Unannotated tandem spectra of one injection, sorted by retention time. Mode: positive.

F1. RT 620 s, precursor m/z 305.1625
87.9781 (31), 91.0545 (91), 104.0098 (33), 107.9672 (32), 151.0099 (34), 168.0370 (31), 190.0147 (100), 212.2397 (90), 213.2408 (33), 217.0406 (32)

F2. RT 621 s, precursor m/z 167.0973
108.0534 (6), 124.0880 (100), 125.0848 (20), 149.1021 (9), 150.0615 (8), 151.1079 (11), 167.0966 (23)

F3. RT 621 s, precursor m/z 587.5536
158.9655 (11), 162.0585 (12), 183.1232 (11), 218.9143 (11), 272.9794 (11), 419.4073 (11), 544.9825 (13), 584.4893 (13), 585.9318 (17), 587.5485 (100)

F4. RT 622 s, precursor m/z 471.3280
101.0716 (7), 115.0744 (5), 132.9880 (5), 152.1459 (7), 216.9223 (7), 298.0037 (6), 377.2923 (7), 468.4193 (17), 468.5443 (6), 471.3244 (100)

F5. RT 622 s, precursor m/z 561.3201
90.9778 (13), 254.0527 (7), 282.2532 (10), 479.3160 (11), 515.3180 (12), 516.3235 (7), 519.2684 (7), 559.3854 (79), 559.5168 (100), 561.3255 (92)

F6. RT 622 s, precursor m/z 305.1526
91.0530 (41), 104.0068 (27), 155.9655 (33), 179.0726 (29), 190.0187 (76), 212.2366 (100), 222.9795 (64), 247.1349 (29), 282.0188 (31), 303.1477 (79)

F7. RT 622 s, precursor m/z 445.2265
140.0691 (19), 188.1103 (23), 226.9693 (22), 297.1372 (25), 298.1076 (14), 302.0243 (15), 374.9337 (14), 443.2951 (100), 443.3301 (81), 443.5253 (18)

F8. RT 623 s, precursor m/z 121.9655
103.9538 (2), 121.9652 (100)

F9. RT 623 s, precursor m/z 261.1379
90.9754 (55), 125.0275 (55), 179.1042 (48), 179.9971 (45), 189.0663 (89), 216.0448 (61), 216.1854 (66), 219.1049 (100)

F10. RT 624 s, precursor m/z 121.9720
79.9565 (60), 97.9705 (100)

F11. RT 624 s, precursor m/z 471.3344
175.0402 (7), 185.1092 (8), 200.9505 (9), 280.2697 (9), 303.0085 (7), 424.3335 (9), 464.2246 (7), 468.4428 (6), 468.5417 (6), 471.3285 (100)

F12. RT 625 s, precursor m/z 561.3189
124.0858 (11), 162.9967 (7), 222.9718 (7), 338.1777 (8), 385.2331 (10), 479.3301 (8), 516.3221 (8), 559.3876 (100), 559.5181 (35), 561.3240 (76)

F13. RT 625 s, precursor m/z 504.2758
128.9938 (31), 155.0184 (30), 299.0205 (30), 341.1864 (38), 390.9180 (35), 448.2728 (29), 457.2799 (100), 501.3402 (47), 501.3998 (32), 502.3411 (37)

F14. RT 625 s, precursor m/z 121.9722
83.0612 (100)

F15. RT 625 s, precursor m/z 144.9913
121.9656 (100), 131.9613 (22)

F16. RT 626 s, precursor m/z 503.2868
147.0134 (8), 235.0726 (8), 266.9789 (6), 322.2566 (6), 399.2481 (6), 415.3054 (5), 457.2779 (6), 500.3710 (6), 501.3407 (9), 503.2832 (100)

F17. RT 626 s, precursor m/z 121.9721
103.9574 (63), 106.0687 (100)

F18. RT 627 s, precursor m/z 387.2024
232.1243 (5), 232.1467 (6), 298.0237 (5), 318.9728 (8), 321.0672 (5), 341.1978 (22), 343.0256 (4), 384.9684 (6), 385.2594 (35), 387.1975 (100)

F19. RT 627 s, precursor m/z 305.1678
91.0511 (43), 105.0416 (43), 168.0285 (57), 170.0260 (69), 171.9942 (66), 190.0175 (100), 191.0122 (53), 212.2380 (100), 303.1386 (42), 303.3514 (42)

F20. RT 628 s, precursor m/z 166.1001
83.0554 (4), 84.0419 (4), 124.0857 (63), 125.0695 (12), 125.0888 (4), 148.0886 (6), 166.0986 (100)

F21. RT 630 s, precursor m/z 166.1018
83.0617 (12), 84.0422 (18), 96.9247 (5), 111.0556 (4), 124.0859 (100), 125.0871 (12), 147.0951 (5), 148.0869 (12), 150.0634 (4)

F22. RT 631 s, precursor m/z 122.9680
80.9420 (43), 83.0603 (100), 105.0419 (41), 106.0663 (50), 107.0640 (81), 122.9697 (76)

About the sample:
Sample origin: Homo sapiens
Acquired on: maXis impact HD
Study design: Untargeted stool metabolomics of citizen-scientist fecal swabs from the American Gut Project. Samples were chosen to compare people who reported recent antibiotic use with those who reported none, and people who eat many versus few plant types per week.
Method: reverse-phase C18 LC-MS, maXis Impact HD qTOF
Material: stool (fecal swab)
Extract: 90% ethanol-water
Dataset: American Gut Phase 1 - Metabolomics
